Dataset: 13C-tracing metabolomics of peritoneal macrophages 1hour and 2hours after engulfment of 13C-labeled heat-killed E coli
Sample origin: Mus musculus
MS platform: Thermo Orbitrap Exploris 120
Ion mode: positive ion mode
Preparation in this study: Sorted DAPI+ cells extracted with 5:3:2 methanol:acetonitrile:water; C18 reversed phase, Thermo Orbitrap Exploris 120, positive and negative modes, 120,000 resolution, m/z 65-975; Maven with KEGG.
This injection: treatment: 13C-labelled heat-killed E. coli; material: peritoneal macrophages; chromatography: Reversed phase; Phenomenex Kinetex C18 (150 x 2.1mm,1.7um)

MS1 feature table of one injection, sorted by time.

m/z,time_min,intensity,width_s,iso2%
274.140,0.66,1.6e5,1,-
255.096,0.66,1.6e5,3,-
223.075,0.66,1.2e5,3,-
770.567,0.66,1.6e6,1,-
233.149,0.66,1.5e6,1,-
247.129,0.66,1.4e6,1,-
146.027,0.66,1.4e6,3,-
133.032,0.66,1.3e6,1,-
269.088,0.66,1.2e6,1,-
72.081,0.66,1.1e6,1,-
352.055,0.66,1.1e6,1,-
269.113,0.66,1.1e6,1,-
771.068,0.66,1.0e6,1,-
322.187,0.66,1.0e6,1,-
153.041,0.66,9.5e5,1,-
215.016,0.66,9.4e5,1,-
165.055,0.66,9.3e5,1,-
261.144,0.66,8.9e5,1,-
307.044,0.66,8.7e5,1,-
241.155,0.66,8.4e5,1,-
660.629,0.66,8.3e5,1,-
159.028,0.66,7.4e5,2,-
346.047,0.66,7.2e5,1,-
924.679,0.66,6.8e5,1,-
151.062,0.66,6.2e5,1,-
229.155,0.66,5.7e5,1,-
770.399,0.66,5.6e5,1,-
268.104,0.66,5.5e5,1,-
102.128,0.66,5.4e5,1,-
152.054,0.66,4.8e5,1,-
241.116,0.66,4.8e5,1,-
262.165,0.66,4.5e5,1,-
667.078,0.66,4.5e5,1,-
925.080,0.66,3.9e5,1,-
374.037,0.66,3.5e5,1,-
237.090,0.66,3.2e5,1,-
207.080,0.66,3.1e5,2,-
350.218,0.66,3.0e5,1,-
213.123,0.66,3.0e5,1,-
293.087,0.66,2.9e5,3,-
521.335,0.66,2.6e5,1,-
283.129,0.66,2.6e5,1,-
754.229,0.66,2.5e5,1,-
450.032,0.66,2.4e5,1,-
197.090,0.66,2.4e5,1,-
264.101,0.66,2.4e5,1,-
244.129,0.66,2.3e5,3,-
282.142,0.66,2.2e5,1,-
221.003,0.66,2.2e5,1,-
280.129,0.66,2.1e5,2,-
276.155,0.66,2.0e5,2,-
297.108,0.66,2.0e5,1,-
472.014,0.66,1.8e5,1,-
136.076,0.66,1.7e5,1,-
311.123,0.66,1.7e5,1,-
332.122,0.66,1.6e5,2,-
432.220,0.66,1.6e5,1,-
251.106,0.66,1.3e5,2,-
316.234,0.66,1.3e5,1,-
425.214,0.66,1.2e5,4,-
203.139,0.66,6.2e5,4,-
277.032,0.66,3.8e5,2,-
211.105,0.66,3.0e5,2,-
236.998,0.66,2.9e5,2,-
230.964,0.66,2.9e5,4,-
102.055,0.66,2.2e5,6,-
150.128,0.66,1.4e5,3,-
229.032,0.66,1.1e5,3,-
262.907,0.67,7.4e5,2,-
208.982,0.67,5.5e5,5,-
271.075,0.67,3.1e5,2,-
383.965,0.67,3.0e5,3,-
405.947,0.67,2.4e5,4,-
305.001,0.67,1.4e5,2,-
382.866,0.67,1.3e5,2,-
284.889,0.67,1.1e5,1,-
169.095,0.67,1.1e5,1,-
87.044,0.67,1.0e5,2,-
254.122,0.67,8.7e4,7,-
169.986,0.67,1.5e6,2,-
389.973,0.67,7.6e5,2,-
487.950,0.67,2.7e5,2,-
479.003,0.67,2.0e5,2,-
238.862,0.67,1.7e5,1,-
324.002,0.67,1.6e5,5,-
441.788,0.67,1.6e5,2,-
320.865,0.67,1.6e5,1,-
155.043,0.67,1.3e5,2,-
509.932,0.67,1.3e5,2,-
554.998,0.67,1.3e5,2,-
88.039,0.67,1.3e5,3,-
576.980,0.67,1.2e5,1,-
280.847,0.67,1.2e5,1,-
447.932,0.67,1.2e5,1,-
275.100,0.67,1.1e5,2,-
227.944,0.67,1.1e5,1,-
305.919,0.67,1.0e5,1,-
503.924,0.67,7.6e4,1,-
280.092,0.68,1.2e5,1,-
365.996,0.68,1.2e5,2,-
199.069,0.68,9.0e4,1,-
134.045,0.68,1.5e6,3,-
142.026,0.68,3.5e5,7,-
249.156,0.68,2.8e5,2,-
462.076,0.68,1.2e5,1,-
370.999,0.68,1.1e5,2,-
244.093,0.68,8.0e4,2,-
568.185,0.68,7.9e4,1,-
215.139,0.69,2.0e5,3,-
403.968,0.69,1.4e5,2,-
400.158,0.69,1.1e5,2,-
159.076,0.69,7.9e4,2,-
258.110,0.69,1.2e6,2,-
465.968,0.69,5.3e5,3,-
493.006,0.69,1.6e5,2,-
153.139,0.69,1.5e5,3,-
114.055,0.69,1.2e5,4,-
133.074,0.69,9.9e4,2,-
274.014,0.69,9.5e4,4,-
84.045,0.69,7.7e4,2,-
326.108,0.70,5.4e5,4,-
290.087,0.70,2.8e5,3,-
316.077,0.70,1.7e5,3,-
76.039,0.70,1.4e5,5,-
255.232,0.70,1.2e5,59,-
212.043,0.70,6.3e5,5,-
471.024,0.70,2.6e5,2,-
660.082,0.70,1.2e5,4,-
310.113,0.70,1.2e5,3,-
479.047,0.70,1.0e5,3,-
140.011,0.70,9.3e4,4,-
326.046,0.70,9.1e4,2,-
350.015,0.70,9.1e4,5,-
384.151,0.70,9.0e4,2,-
174.957,0.70,8.8e4,4,-
369.082,0.70,8.3e4,4,-
140.995,0.70,8.0e4,2,-
171.149,0.71,2.1e5,61,-
493.063,0.71,1.7e5,3,-
259.021,0.71,1.2e5,3,-
74.060,0.71,1.2e5,3,-
350.021,0.71,7.6e4,5,-
443.986,0.71,1.1e6,4,-
347.012,0.71,9.2e5,8,-
381.986,0.71,7.5e5,3,34
294.096,0.71,5.8e5,4,-
351.013,0.71,2.8e5,6,-
355.011,0.71,2.4e5,6,-
284.134,0.71,1.0e5,5,-
177.958,0.71,9.3e4,6,-
674.077,0.71,7.9e4,2,-
146.027,0.71,1.5e6,1,-
187.000,0.71,8.7e5,7,-
560.079,0.71,7.4e5,5,-
428.037,0.71,2.1e5,9,-
309.089,0.71,1.4e5,4,-
446.995,0.71,8.1e4,5,-
541.963,0.71,8.0e4,3,-
90.526,0.72,1.0e6,2,-
202.078,0.72,1.0e6,34,-
349.018,0.72,7.5e5,6,-
73.275,0.72,2.4e5,4,-
176.055,0.72,2.0e5,6,-
119.086,0.72,1.8e5,4,-
532.003,0.72,1.5e5,6,-
218.984,0.72,1.1e5,5,-
441.991,0.72,1.1e5,4,-
252.944,0.72,9.5e4,6,-
463.088,0.72,9.1e4,4,-
575.081,0.72,8.1e4,2,-
160.060,0.72,5.3e5,4,-
310.098,0.72,4.1e5,4,-
175.012,0.72,2.0e5,9,-
251.070,0.72,1.9e5,4,-
788.989,0.72,1.8e5,5,-
600.182,0.72,1.5e5,3,-
317.056,0.72,1.3e5,5,-
74.096,0.72,1.2e5,8,-
608.089,0.72,1.0e5,13,-
736.077,0.72,9.1e4,3,-
124.052,0.72,8.1e4,3,-
98.512,0.73,1.5e6,1,-
235.092,0.73,7.9e5,5,-
344.014,0.73,6.6e5,8,12
638.100,0.73,5.8e5,5,-
653.094,0.73,3.3e5,3,-
189.087,0.73,3.2e5,5,-
236.957,0.73,1.8e5,5,-
189.039,0.73,1.5e5,5,-
341.003,0.73,1.0e5,14,-
69.045,0.73,1.0e5,8,-
133.032,0.73,1.2e6,4,4
310.087,0.73,5.5e5,4,-
477.104,0.73,4.2e5,5,-
302.019,0.73,3.9e5,8,-
495.061,0.73,2.4e5,4,-
247.092,0.73,2.3e5,6,-
322.993,0.73,2.3e5,12,-
170.096,0.73,1.3e5,58,-
357.008,0.73,1.2e5,5,-
